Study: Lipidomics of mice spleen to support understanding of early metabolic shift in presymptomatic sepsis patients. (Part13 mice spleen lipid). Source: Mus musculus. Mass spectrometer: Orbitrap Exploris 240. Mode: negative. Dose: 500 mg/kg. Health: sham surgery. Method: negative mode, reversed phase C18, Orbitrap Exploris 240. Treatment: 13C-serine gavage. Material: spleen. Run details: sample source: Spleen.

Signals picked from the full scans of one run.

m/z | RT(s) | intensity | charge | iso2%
1030.158 | 827 | 1.0e6 | - | -
521.083 | 827 | 7.6e5 | 1 | 32
977.231 | 827 | 6.4e5 | 1 | 75
861.183 | 827 | 5.1e5 | - | -
862.184 | 827 | 4.9e5 | 1 | 61
1223.126 | 827 | 4.8e5 | 1 | -
1191.096 | 827 | 3.7e5 | 1 | 98
1030.091 | 827 | 2.9e5 | 1 | -
1214.136 | 827 | 2.6e5 | - | -
1174.198 | 827 | 2.4e5 | - | -
997.123 | 827 | 1.9e5 | - | -
1388.001 | 827 | 2.4e5 | 1 | -
1216.131 | 827 | 2.1e5 | - | -
1074.171 | 827 | 1.8e5 | - | -
372.901 | 827 | 1.6e5 | - | -
1205.281 | 828 | 2.2e5 | - | -
756.591 | 828 | 1.8e5 | - | -
1075.188 | 829 | 3.1e5 | 1 | 105
1174.110 | 829 | 3.1e5 | 1 | 108
912.671 | 829 | 1.9e5 | 1 | -
1184.129 | 829 | 1.7e5 | - | -
1039.215 | 829 | 9.5e5 | 1 | 105
664.589 | 829 | 7.8e5 | 1 | -
772.586 | 829 | 5.5e5 | 1 | -
655.563 | 829 | 4.4e5 | 1 | -
1323.106 | 829 | 3.8e5 | 1 | -
654.559 | 829 | 3.1e5 | - | -
706.559 | 829 | 1.7e5 | - | -
638.573 | 830 | 1.4e6 | 1 | 13
628.544 | 830 | 4.5e5 | 1 | 40
1442.191 | 830 | 1.9e5 | 1 | -
938.633 | 830 | 1.8e5 | - | -
871.661 | 831 | 1.3e6 | 1 | 24
1101.253 | 831 | 1.0e6 | 1 | 81
1145.091 | 831 | 9.6e5 | 1 | -
461.116 | 831 | 7.2e5 | 1 | 24
1173.225 | 831 | 7.0e5 | 1 | -
567.088 | 831 | 6.9e5 | - | -
990.646 | 831 | 6.6e5 | 1 | -
1096.219 | 831 | 6.5e5 | - | -
1379.108 | 831 | 4.7e5 | 1 | -
1009.130 | 831 | 4.1e5 | 1 | 96
1090.124 | 831 | 3.7e5 | - | -
984.629 | 831 | 3.5e5 | 1 | -
569.085 | 831 | 2.7e5 | - | -
1398.032 | 831 | 2.6e5 | 1 | -
927.678 | 831 | 2.5e5 | 1 | -
953.590 | 831 | 2.3e5 | 1 | -
939.645 | 831 | 2.3e5 | 1 | -
1125.211 | 831 | 2.0e5 | 1 | -
943.560 | 831 | 1.9e5 | - | -
1144.132 | 831 | 1.9e5 | - | -
1006.618 | 831 | 1.8e5 | 1 | -
1074.602 | 831 | 1.7e5 | - | -
1021.577 | 831 | 1.6e5 | - | -
859.690 | 831 | 1.4e6 | 1 | 19
803.105 | 831 | 6.4e5 | 1 | 61
893.155 | 831 | 5.0e5 | 1 | -
1037.234 | 831 | 4.4e5 | 1 | -
1162.226 | 831 | 4.3e5 | - | -
912.624 | 831 | 3.8e5 | 1 | 52
1114.228 | 831 | 3.4e5 | - | -
1058.634 | 831 | 2.0e5 | - | -
493.242 | 831 | 1.7e5 | - | -
1302.204 | 831 | 1.7e5 | - | -
867.650 | 831 | 1.7e5 | - | -
896.642 | 832 | 8.3e5 | 1 | 21
1248.219 | 832 | 8.1e5 | 1 | 84
1247.217 | 832 | 6.0e5 | - | -
1163.219 | 832 | 5.2e5 | 1 | 33
798.601 | 832 | 2.4e5 | 1 | -
833.674 | 832 | 2.3e5 | - | -
1279.297 | 832 | 2.1e5 | 1 | -
1415.163 | 832 | 2.0e5 | - | -
818.628 | 833 | 1.0e6 | 1 | 40
1263.138 | 833 | 8.8e5 | 1 | 106
1428.119 | 833 | 4.6e5 | - | -
964.632 | 833 | 2.7e5 | - | -
527.447 | 833 | 2.4e5 | - | -
1383.873 | 833 | 2.0e5 | - | -
1432.123 | 833 | 1.7e5 | 1 | -
758.591 | 833 | 9.8e5 | - | -
1379.220 | 833 | 2.5e5 | 1 | -
1303.210 | 833 | 2.3e5 | 1 | 93
1355.191 | 833 | 2.0e5 | - | -
1214.131 | 833 | 1.9e5 | - | -
848.614 | 833 | 1.7e5 | - | -
1373.174 | 833 | 1.6e5 | - | -
806.606 | 834 | 7.7e5 | 1 | -
1371.153 | 834 | 2.6e5 | - | -
1340.066 | 834 | 2.1e5 | - | -
804.582 | 834 | 1.7e5 | - | -
1336.197 | 835 | 1.3e6 | 1 | -
1340.191 | 835 | 1.1e6 | 1 | -
1429.118 | 835 | 4.6e5 | - | -
664.588 | 835 | 1.2e6 | 1 | -
1348.226 | 835 | 7.8e5 | - | -
1334.158 | 835 | 2.1e5 | - | -
1037.235 | 836 | 1.3e6 | 1 | -
298.047 | 836 | 1.1e6 | - | -
1273.305 | 836 | 9.0e5 | - | -
203.074 | 836 | 8.4e5 | - | -
1011.199 | 836 | 8.2e5 | 1 | 109
1027.249 | 836 | 7.9e5 | 1 | -
792.141 | 836 | 4.9e5 | - | -
1261.285 | 836 | 4.7e5 | 1 | -
1073.165 | 836 | 3.9e5 | - | -
1071.168 | 836 | 3.3e5 | - | -
1042.224 | 836 | 2.8e5 | - | -
1361.295 | 836 | 2.7e5 | 1 | -
951.233 | 837 | 1.4e6 | - | -
952.233 | 837 | 1.3e6 | 1 | 44
1274.307 | 837 | 1.2e6 | 1 | 53
935.112 | 837 | 7.2e5 | 1 | 57
1026.249 | 837 | 7.1e5 | - | -
299.044 | 837 | 5.8e5 | - | -
914.665 | 837 | 5.3e5 | - | -
877.210 | 837 | 4.3e5 | - | -
288.936 | 837 | 3.9e5 | - | -
201.071 | 837 | 3.6e5 | - | -
440.888 | 837 | 3.6e5 | - | -
1100.271 | 837 | 3.1e5 | - | -
227.495 | 837 | 2.7e5 | - | -
1099.272 | 837 | 2.5e5 | - | -
1326.174 | 837 | 1.4e6 | - | -
1101.258 | 837 | 9.7e5 | 1 | 107
1349.215 | 837 | 5.4e5 | - | -
1102.189 | 837 | 5.1e5 | - | -
1388.169 | 837 | 3.4e5 | - | -
1365.148 | 837 | 2.9e5 | - | -
1179.175 | 838 | 1.4e6 | 1 | -
1339.193 | 838 | 1.3e6 | - | -
1269.214 | 838 | 7.2e5 | 1 | -
1346.225 | 838 | 6.9e5 | 1 | -
913.662 | 838 | 3.7e5 | - | -
1351.172 | 838 | 3.4e5 | - | -
671.099 | 838 | 5.1e5 | 1 | -
1372.160 | 838 | 2.3e5 | - | -
1112.307 | 839 | 2.1e5 | - | -
1279.298 | 839 | 1.7e5 | - | -
1314.186 | 839 | 1.7e5 | - | -
1277.101 | 840 | 1.4e6 | 1 | -
1183.268 | 840 | 8.0e5 | 1 | 108
1194.159 | 840 | 7.4e5 | 1 | 87
1192.161 | 840 | 5.3e5 | 1 | -
1202.192 | 840 | 4.5e5 | - | -
1184.132 | 840 | 3.4e5 | - | -
1207.063 | 840 | 2.8e5 | 1 | -
1380.223 | 840 | 2.8e5 | 1 | 75
1186.126 | 840 | 2.2e5 | - | -
1323.108 | 840 | 1.9e5 | - | -
807.610 | 840 | 3.2e5 | - | -
1303.211 | 840 | 2.9e5 | 1 | 79
1324.105 | 840 | 2.7e5 | 1 | -
950.164 | 840 | 1.8e5 | - | -
1131.132 | 841 | 1.7e5 | 1 | 108
996.078 | 842 | 5.4e5 | 1 | 66
821.647 | 842 | 2.0e5 | - | -
1120.239 | 842 | 1.3e6 | 1 | 36
1154.162 | 842 | 1.3e6 | 1 | 89
1038.235 | 842 | 5.1e5 | - | -
1234.260 | 842 | 4.3e5 | 1 | 80
995.077 | 842 | 4.3e5 | - | -
803.105 | 842 | 4.0e5 | - | -
1233.263 | 842 | 3.3e5 | - | -
1328.037 | 842 | 2.8e5 | 1 | -
339.200 | 842 | 2.7e5 | - | -
1338.069 | 842 | 2.0e5 | 1 | 89
820.643 | 842 | 2.0e5 | - | -
1319.144 | 842 | 1.9e5 | 1 | -
1081.244 | 842 | 1.8e5 | 1 | 108
1164.161 | 842 | 1.6e5 | - | -
1146.136 | 843 | 1.2e6 | 1 | 56
1144.133 | 843 | 1.1e6 | 1 | -
1125.208 | 843 | 8.1e5 | 1 | 103
637.589 | 843 | 2.5e5 | - | -
856.687 | 843 | 1.8e5 | - | -
1354.113 | 843 | 1.8e5 | - | -
811.126 | 843 | 1.7e5 | 1 | -
748.134 | 844 | 5.4e5 | - | -
1114.227 | 844 | 4.1e5 | - | -
1291.163 | 844 | 1.8e5 | 1 | -
1205.262 | 844 | 1.3e6 | - | -
1242.237 | 844 | 2.4e5 | - | -
1245.237 | 844 | 2.1e5 | - | -
720.371 | 846 | 5.0e5 | 1 | -
1371.162 | 846 | 4.6e5 | - | -
1484.141 | 846 | 2.0e5 | 1 | -
1432.136 | 846 | 2.0e5 | 1 | 35
1181.205 | 846 | 3.1e5 | - | -
1270.072 | 846 | 2.5e5 | 1 | 76
808.622 | 846 | 2.3e5 | 1 | -
710.630 | 846 | 2.0e5 | 1 | -
678.604 | 847 | 7.7e5 | 1 | -
756.591 | 847 | 5.0e5 | 1 | -
1185.180 | 847 | 4.0e5 | 1 | 83
668.576 | 847 | 3.2e5 | 1 | -
692.619 | 847 | 2.7e5 | - | -
1279.296 | 847 | 2.2e5 | 1 | -
1268.073 | 847 | 1.6e5 | 1 | -
1098.201 | 848 | 1.2e6 | 1 | -
1229.204 | 848 | 1.2e6 | 1 | 100
1151.195 | 848 | 9.8e5 | 1 | -
1156.185 | 848 | 5.8e5 | - | -
1372.174 | 848 | 3.7e5 | - | -
1149.147 | 848 | 3.5e5 | - | -
1204.099 | 848 | 3.5e5 | 1 | -
936.112 | 848 | 3.4e5 | 1 | 56
935.112 | 848 | 3.2e5 | - | -
1413.160 | 848 | 2.2e5 | - | -
1183.197 | 848 | 1.9e5 | 1 | -
1400.231 | 848 | 1.8e5 | 1 | -
1224.228 | 848 | 1.6e5 | 1 | -
1150.140 | 848 | 6.3e5 | - | -
1139.241 | 848 | 5.1e5 | 1 | 93
1214.128 | 848 | 4.4e5 | 1 | 96
652.589 | 848 | 3.1e5 | 1 | -
1151.126 | 848 | 2.4e5 | - | -
1140.110 | 848 | 2.2e5 | 1 | 98
219.845 | 848 | 2.1e5 | - | -
1174.206 | 848 | 1.9e5 | - | -
1374.174 | 848 | 1.8e5 | - | -
832.646 | 849 | 4.9e5 | 1 | 51
1346.158 | 849 | 2.5e5 | 1 | 50
1242.238 | 850 | 6.9e5 | 1 | 104
1319.257 | 850 | 6.5e5 | 1 | -
1241.234 | 850 | 5.2e5 | - | -
1322.252 | 850 | 5.0e5 | - | -
910.659 | 850 | 4.5e5 | 1 | -
1180.177 | 850 | 4.0e5 | - | -
995.077 | 850 | 3.7e5 | 1 | 93
1363.209 | 850 | 3.4e5 | - | -
389.076 | 850 | 3.0e5 | 1 | -
1286.193 | 850 | 2.7e5 | - | -
1421.175 | 850 | 2.4e5 | 1 | -
1259.173 | 850 | 2.2e5 | 1 | -
1283.194 | 850 | 1.6e5 | - | -
1284.196 | 850 | 2.7e5 | - | -
521.082 | 851 | 8.5e5 | 1 | 29
1143.206 | 851 | 3.5e5 | 1 | -
888.669 | 851 | 3.3e5 | - | -
1425.184 | 851 | 3.1e5 | - | -
611.132 | 851 | 2.4e5 | - | -
1072.169 | 851 | 2.2e5 | 1 | 53
806.606 | 851 | 1.7e5 | - | -
1402.183 | 852 | 1.4e6 | 1 | -
1265.228 | 852 | 1.1e6 | 1 | -
1400.181 | 852 | 7.8e5 | 1 | -
1145.095 | 852 | 6.6e5 | 1 | 92
1423.247 | 852 | 4.5e5 | - | -
1193.098 | 852 | 3.8e5 | 1 | -
1192.103 | 852 | 2.9e5 | - | -
1011.200 | 852 | 2.9e5 | 1 | -
1009.130 | 852 | 2.5e5 | - | -
1146.203 | 852 | 2.5e5 | - | -
1438.162 | 852 | 2.0e5 | - | -
1191.232 | 852 | 1.4e6 | 1 | 50
789.144 | 852 | 7.3e5 | 1 | 62
1101.192 | 852 | 6.8e5 | 1 | 45
1325.110 | 852 | 3.8e5 | 1 | -
1475.121 | 852 | 3.6e5 | 1 | -
1010.131 | 852 | 3.3e5 | 1 | -
1463.204 | 852 | 3.1e5 | - | -
1040.218 | 852 | 2.8e5 | - | -
758.605 | 852 | 2.6e5 | - | -
671.099 | 852 | 2.6e5 | 1 | -
201.071 | 852 | 2.5e5 | - | -
951.164 | 852 | 2.4e5 | - | -
1191.100 | 852 | 2.1e5 | - | -
330.338 | 852 | 1.6e5 | - | -
1025.252 | 853 | 1.4e6 | 1 | 91
1353.190 | 853 | 1.1e6 | 1 | -
298.047 | 853 | 1.1e6 | - | -
1347.324 | 853 | 9.5e5 | 1 | -
203.087 | 853 | 8.6e5 | - | -
1415.143 | 853 | 7.6e5 | 1 | 71
1099.272 | 853 | 7.1e5 | 1 | 92
678.604 | 853 | 6.8e5 | - | -
1321.536 | 853 | 6.4e5 | 1 | 108
1414.151 | 853 | 4.9e5 | - | -
299.043 | 853 | 4.8e5 | - | -
1321.120 | 853 | 4.7e5 | - | -
1430.117 | 853 | 4.4e5 | 1 | -
951.233 | 853 | 4.1e5 | 1 | 63
1435.315 | 853 | 4.0e5 | 1 | 74
1334.302 | 853 | 3.7e5 | 1 | -
1029.248 | 853 | 3.7e5 | - | -
1041.213 | 853 | 3.1e5 | - | -
203.074 | 853 | 3.0e5 | - | -
1355.300 | 853 | 2.4e5 | 1 | 75
508.876 | 853 | 2.2e5 | - | -
1434.318 | 853 | 2.2e5 | - | -
330.588 | 853 | 2.1e5 | - | -
803.197 | 853 | 2.0e5 | - | -
227.494 | 853 | 1.9e5 | - | -
1427.199 | 853 | 1.8e5 | - | -
331.087 | 853 | 1.8e5 | - | -
1473.123 | 853 | 1.8e5 | 1 | -
862.653 | 853 | 1.7e5 | - | -
421.226 | 853 | 1.7e5 | - | -
1449.207 | 853 | 1.7e5 | - | -
330.837 | 853 | 1.6e5 | - | -
927.678 | 853 | 1.1e6 | 1 | 23
461.116 | 853 | 8.0e5 | - | -
1129.264 | 853 | 6.5e5 | 1 | 107
995.666 | 853 | 4.6e5 | - | -
877.143 | 853 | 4.1e5 | - | -
446.085 | 853 | 3.6e5 | - | -
849.662 | 853 | 3.1e5 | 1 | -
949.163 | 853 | 2.1e5 | 1 | -
1404.185 | 854 | 1.1e6 | 1 | 51
445.084 | 854 | 7.0e5 | - | -
1337.268 | 854 | 6.3e5 | - | -
507.121 | 854 | 3.8e5 | - | -
1424.248 | 854 | 3.0e5 | - | -
1063.653 | 854 | 2.2e5 | - | -
1464.196 | 854 | 2.2e5 | - | -
1377.250 | 854 | 2.1e5 | 1 | -
727.107 | 854 | 1.7e5 | - | -
989.647 | 854 | 1.7e5 | - | -
1410.215 | 855 | 9.3e5 | 1 | -
1420.245 | 855 | 7.3e5 | 1 | 94
1462.203 | 855 | 4.6e5 | - | -
1353.311 | 855 | 2.7e5 | 1 | -
817.157 | 855 | 2.3e5 | 1 | 57
894.156 | 855 | 7.1e5 | 1 | 50
595.100 | 855 | 3.0e5 | 1 | -
1244.244 | 855 | 2.3e5 | - | -
808.623 | 855 | 1.6e5 | - | -
1429.115 | 856 | 4.5e5 | - | -
1365.209 | 856 | 4.3e5 | 1 | -
685.543 | 856 | 4.0e5 | 1 | -
1443.253 | 856 | 2.1e5 | 1 | -
1325.203 | 856 | 2.1e5 | - | -
1181.173 | 856 | 1.8e5 | - | -
1288.191 | 856 | 1.8e5 | 1 | -
893.155 | 857 | 7.7e5 | - | -
1358.186 | 857 | 4.5e5 | - | -
803.105 | 857 | 2.9e5 | 1 | 71
1144.206 | 857 | 4.0e5 | 1 | 67
1143.206 | 857 | 3.4e5 | - | -
938.684 | 857 | 2.5e5 | 1 | -
1481.142 | 857 | 2.0e5 | - | -
1245.245 | 857 | 1.8e5 | 1 | -
1482.145 | 858 | 2.9e5 | 1 | 68
1413.148 | 858 | 2.7e5 | - | -
1257.288 | 859 | 1.1e6 | 1 | 108
1276.212 | 859 | 5.8e5 | 1 | -
1258.152 | 859 | 5.1e5 | 1 | 79
1326.199 | 859 | 2.8e5 | 1 | -
1257.150 | 859 | 2.7e5 | - | -
1288.239 | 859 | 2.2e5 | - | -
1185.325 | 859 | 2.2e5 | 1 | 67
1256.148 | 859 | 2.1e5 | - | -
1359.185 | 859 | 2.0e5 | - | -
1268.176 | 859 | 1.0e6 | 1 | 77
1307.276 | 860 | 2.1e5 | 1 | -
705.597 | 863 | 6.6e5 | 1 | 20
781.507 | 863 | 5.5e5 | 1 | 41
771.478 | 863 | 5.4e5 | 1 | 82
791.536 | 863 | 4.3e5 | 1 | -
1344.162 | 863 | 4.2e5 | - | -
806.595 | 863 | 3.2e5 | 1 | -
1385.275 | 863 | 2.6e5 | 1 | 52
221.025 | 863 | 2.2e5 | - | -
1436.216 | 863 | 2.1e5 | 1 | 54
1330.215 | 863 | 1.9e5 | 1 | -
646.611 | 863 | 1.7e5 | - | -
1421.175 | 863 | 7.4e5 | 1 | -
1281.280 | 863 | 1.7e5 | 1 | -
1384.274 | 863 | 1.6e5 | - | -
1313.193 | 864 | 4.0e5 | - | -
1343.161 | 864 | 3.1e5 | - | -
734.590 | 864 | 2.4e5 | 1 | -
219.845 | 864 | 2.0e5 | - | -
1357.281 | 864 | 1.9e5 | - | -
846.659 | 865 | 1.2e6 | 1 | 43
924.674 | 865 | 1.0e6 | 1 | 20
656.575 | 865 | 8.1e5 | 1 | 37
1345.161 | 865 | 5.6e5 | 1 | 73
873.676 | 865 | 4.7e5 | 1 | 17
1372.169 | 865 | 4.6e5 | 1 | 55
992.661 | 865 | 3.3e5 | 1 | -
1435.216 | 865 | 2.3e5 | - | -
1444.078 | 865 | 2.1e5 | - | -
1303.240 | 865 | 5.4e5 | 1 | 55
1223.226 | 865 | 2.8e5 | 1 | -
1097.200 | 866 | 1.4e6 | - | -
1486.232 | 866 | 9.4e5 | - | -
1488.227 | 866 | 6.2e5 | - | -
1301.245 | 866 | 4.0e5 | 1 | -
1268.230 | 866 | 3.1e5 | 1 | -
1458.203 | 867 | 8.4e5 | 1 | 94
875.144 | 867 | 3.7e5 | - | -
1496.262 | 867 | 2.8e5 | 1 | -
1266.138 | 867 | 2.1e5 | 1 | -
362.941 | 867 | 1.7e5 | - | -
1404.231 | 867 | 1.6e5 | - | -
436.877 | 867 | 1.6e5 | - | -
387.097 | 867 | 1.5e6 | 1 | 29
